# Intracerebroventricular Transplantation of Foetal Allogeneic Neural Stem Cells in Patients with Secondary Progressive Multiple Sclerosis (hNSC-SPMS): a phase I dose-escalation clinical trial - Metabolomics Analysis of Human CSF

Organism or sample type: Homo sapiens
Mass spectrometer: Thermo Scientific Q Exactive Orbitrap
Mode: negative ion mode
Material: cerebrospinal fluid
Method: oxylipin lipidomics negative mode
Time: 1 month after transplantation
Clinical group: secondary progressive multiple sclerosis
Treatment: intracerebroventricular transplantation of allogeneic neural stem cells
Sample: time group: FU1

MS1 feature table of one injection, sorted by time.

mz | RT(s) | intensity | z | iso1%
525.041 | 260 | 4.7e4 | 1 | 38
313.496 | 260 | 4.1e4 | - | -
519.103 | 260 | 4.1e4 | - | -
415.004 | 260 | 3.3e4 | - | -
558.017 | 260 | 3.2e4 | - | -
359.793 | 260 | 3.2e4 | - | -
382.053 | 260 | 3.2e4 | - | -
353.049 | 260 | 3.0e4 | - | -
292.995 | 260 | 2.8e4 | - | -
416.002 | 260 | 2.7e4 | - | -
417.000 | 260 | 2.0e4 | - | -
318.980 | 260 | 4.0e4 | - | -
363.077 | 260 | 3.6e4 | - | -
527.075 | 260 | 3.5e4 | - | -
413.003 | 260 | 3.3e4 | - | -
198.941 | 260 | 2.0e4 | - | -
463.059 | 261 | 1.5e5 | 1 | 36
517.046 | 261 | 8.2e4 | 1 | 32
312.507 | 261 | 6.3e4 | - | -
459.007 | 261 | 5.9e4 | 1 | 31
299.259 | 261 | 5.0e4 | - | -
437.025 | 261 | 4.9e4 | - | -
222.684 | 261 | 2.2e4 | - | -
521.083 | 262 | 2.8e5 | 1 | 45
300.025 | 262 | 2.7e5 | - | -
301.023 | 262 | 1.9e5 | 1 | 17
409.273 | 262 | 1.1e5 | 1 | 20
575.070 | 262 | 9.4e4 | 1 | 47
291.161 | 262 | 5.1e4 | 1 | 27
373.185 | 262 | 3.8e4 | - | -
456.345 | 262 | 2.1e4 | - | -
785.507 | 262 | 2.1e4 | - | -
585.099 | 262 | 1.1e5 | 1 | 57
448.064 | 262 | 7.1e4 | - | -
226.987 | 262 | 5.2e4 | - | -
367.014 | 262 | 2.8e4 | - | -
407.257 | 262 | 9.9e4 | - | -
632.036 | 263 | 1.3e5 | 1 | 50
449.061 | 263 | 9.1e4 | - | -
377.273 | 264 | 2.8e5 | - | -
166.263 | 264 | 2.8e5 | - | -
165.815 | 264 | 2.0e5 | - | -
117.054 | 264 | 1.9e5 | - | -
169.016 | 264 | 1.3e5 | - | -
358.993 | 264 | 1.0e5 | - | -
165.493 | 264 | 9.0e4 | - | -
248.960 | 264 | 6.2e4 | - | -
168.019 | 264 | 2.6e5 | - | -
357.014 | 264 | 2.4e5 | 1 | 33
152.967 | 264 | 2.2e5 | - | -
427.068 | 264 | 1.9e5 | - | -
136.972 | 264 | 1.8e5 | - | -
193.035 | 264 | 1.4e5 | - | -
164.587 | 264 | 1.4e5 | - | -
179.019 | 264 | 1.2e5 | - | -
212.045 | 264 | 8.7e4 | - | -
213.042 | 264 | 8.3e4 | - | -
132.976 | 264 | 8.3e4 | - | -
101.932 | 264 | 6.6e4 | - | -
730.179 | 264 | 6.1e4 | - | -
409.021 | 264 | 7.8e4 | - | -
151.987 | 264 | 7.7e4 | - | -
477.129 | 265 | 1.1e5 | - | -
487.022 | 265 | 9.7e4 | - | -
213.025 | 265 | 9.5e4 | - | -
291.160 | 265 | 6.1e4 | - | -
505.051 | 265 | 8.2e4 | - | -
136.047 | 265 | 6.9e4 | - | -
145.049 | 265 | 5.9e4 | - | -
393.105 | 265 | 5.6e4 | - | -
233.028 | 265 | 9.5e4 | - | -
455.072 | 265 | 8.4e4 | - | -
126.055 | 265 | 7.6e4 | - | -
154.086 | 266 | 5.8e4 | - | -
378.276 | 266 | 5.8e4 | - | -
451.023 | 266 | 5.4e4 | - | -
250.145 | 266 | 1.5e5 | - | -
185.118 | 266 | 6.6e4 | - | -
497.093 | 266 | 5.6e4 | - | -
349.236 | 266 | 5.6e4 | - | -
241.181 | 266 | 4.8e4 | - | -
157.097 | 266 | 4.3e4 | - | -
173.081 | 266 | 3.9e4 | - | -
121.039 | 266 | 3.8e4 | - | -
108.044 | 266 | 3.8e4 | - | -
658.157 | 266 | 3.1e4 | - | -
125.071 | 266 | 3.1e4 | - | -
102.932 | 266 | 2.1e4 | - | -
224.031 | 266 | 1.6e5 | - | -
137.071 | 266 | 4.9e4 | - | -
160.892 | 266 | 4.1e4 | - | -
645.066 | 267 | 2.8e5 | 1 | 58
635.037 | 267 | 1.8e5 | 1 | 43
420.305 | 267 | 1.3e5 | - | -
137.026 | 267 | 1.2e5 | - | -
523.061 | 267 | 1.1e5 | - | -
463.234 | 267 | 6.5e4 | - | -
638.034 | 267 | 5.3e4 | - | -
155.082 | 267 | 4.6e4 | - | -
465.110 | 267 | 3.9e4 | - | -
159.893 | 267 | 3.7e4 | - | -
493.070 | 267 | 3.6e4 | - | -
131.034 | 267 | 3.2e4 | - | -
128.034 | 267 | 4.6e4 | - | -
118.926 | 267 | 3.9e4 | - | -
266.151 | 267 | 2.3e4 | - | -
146.982 | 267 | 5.9e4 | - | -
138.055 | 267 | 3.4e4 | - | -
112.039 | 267 | 2.7e4 | - | -
388.282 | 267 | 2.1e5 | - | -
457.051 | 267 | 1.2e5 | - | -
434.142 | 267 | 1.1e5 | - | -
583.433 | 267 | 9.2e4 | - | -
389.279 | 267 | 7.7e4 | - | -
369.127 | 267 | 5.3e4 | - | -
503.069 | 268 | 2.3e5 | 1 | 25
103.039 | 268 | 1.3e5 | - | -
492.997 | 268 | 1.3e5 | - | -
667.048 | 268 | 1.3e5 | - | -
361.081 | 268 | 1.2e5 | - | -
487.054 | 268 | 1.1e5 | - | -
244.997 | 268 | 8.6e4 | - | -
489.109 | 268 | 8.1e4 | - | -
389.295 | 268 | 7.5e4 | - | -
483.059 | 268 | 7.3e4 | - | -
388.866 | 268 | 5.8e4 | - | -
154.995 | 268 | 3.1e4 | - | -
279.164 | 268 | 2.9e5 | 1 | 21
350.970 | 268 | 2.8e5 | - | -
465.092 | 268 | 2.4e5 | 1 | 48
539.094 | 268 | 2.3e5 | 1 | 46
465.055 | 268 | 2.3e5 | - | -
689.111 | 268 | 2.1e5 | 1 | 47
491.998 | 268 | 2.0e5 | - | -
305.964 | 268 | 2.0e5 | - | -
301.006 | 268 | 1.8e5 | - | -
527.020 | 268 | 1.7e5 | 1 | 36
274.972 | 268 | 1.5e5 | - | -
363.042 | 268 | 1.3e5 | - | -
180.972 | 268 | 1.3e5 | - | -
302.985 | 268 | 1.0e5 | - | -
266.962 | 268 | 1.0e5 | - | -
519.140 | 268 | 1.0e5 | - | -
348.010 | 268 | 1.0e5 | - | -
488.108 | 268 | 9.5e4 | - | -
128.958 | 268 | 9.4e4 | - | -
717.105 | 268 | 9.3e4 | - | -
469.043 | 268 | 8.8e4 | - | -
380.159 | 268 | 7.9e4 | - | -
467.054 | 268 | 7.9e4 | - | -
159.065 | 268 | 7.2e4 | - | -
641.107 | 268 | 7.2e4 | - | -
507.104 | 268 | 6.4e4 | - | -
525.056 | 268 | 6.0e4 | - | -
480.974 | 268 | 5.6e4 | - | -
102.779 | 268 | 5.6e4 | - | -
342.960 | 268 | 5.4e4 | - | -
593.038 | 268 | 5.0e4 | - | -
558.989 | 268 | 4.1e4 | - | -
160.973 | 268 | 3.1e4 | - | -
701.252 | 268 | 2.9e5 | 1 | 65
477.093 | 268 | 2.5e5 | - | -
761.151 | 268 | 2.5e5 | 1 | 65
208.975 | 268 | 2.5e5 | - | -
452.072 | 268 | 2.1e5 | 1 | 30
491.090 | 268 | 1.8e5 | - | -
433.013 | 268 | 1.8e5 | - | -
507.139 | 268 | 1.7e5 | - | -
376.042 | 268 | 1.7e5 | - | -
306.961 | 268 | 1.6e5 | - | -
287.044 | 268 | 1.4e5 | - | -
417.071 | 268 | 1.3e5 | - | -
389.288 | 268 | 1.1e5 | - | -
634.015 | 268 | 9.3e4 | 1 | 57
569.067 | 268 | 8.7e4 | - | -
473.029 | 268 | 8.2e4 | - | -
718.106 | 268 | 7.8e4 | - | -
493.998 | 268 | 7.7e4 | - | -
233.924 | 268 | 6.4e4 | - | -
530.003 | 268 | 5.9e4 | - | -
302.023 | 268 | 5.3e4 | - | -
209.975 | 268 | 5.0e4 | - | -
353.201 | 269 | 3.0e5 | - | -
434.131 | 269 | 1.9e5 | - | -
391.879 | 269 | 9.5e4 | - | -
390.265 | 269 | 8.5e4 | - | -
478.089 | 269 | 8.2e4 | - | -
525.039 | 269 | 8.1e4 | - | -
488.054 | 269 | 5.9e4 | - | -
505.124 | 269 | 4.9e4 | - | -
127.038 | 269 | 3.3e4 | - | -
226.986 | 269 | 2.6e5 | - | -
501.051 | 269 | 1.1e5 | - | -
171.026 | 269 | 8.8e4 | - | -
474.094 | 269 | 7.3e4 | - | -
102.955 | 269 | 6.0e4 | - | -
503.049 | 269 | 5.9e4 | - | -
218.982 | 269 | 4.9e4 | - | -
215.128 | 269 | 4.3e4 | - | -
173.117 | 269 | 3.4e4 | - | -
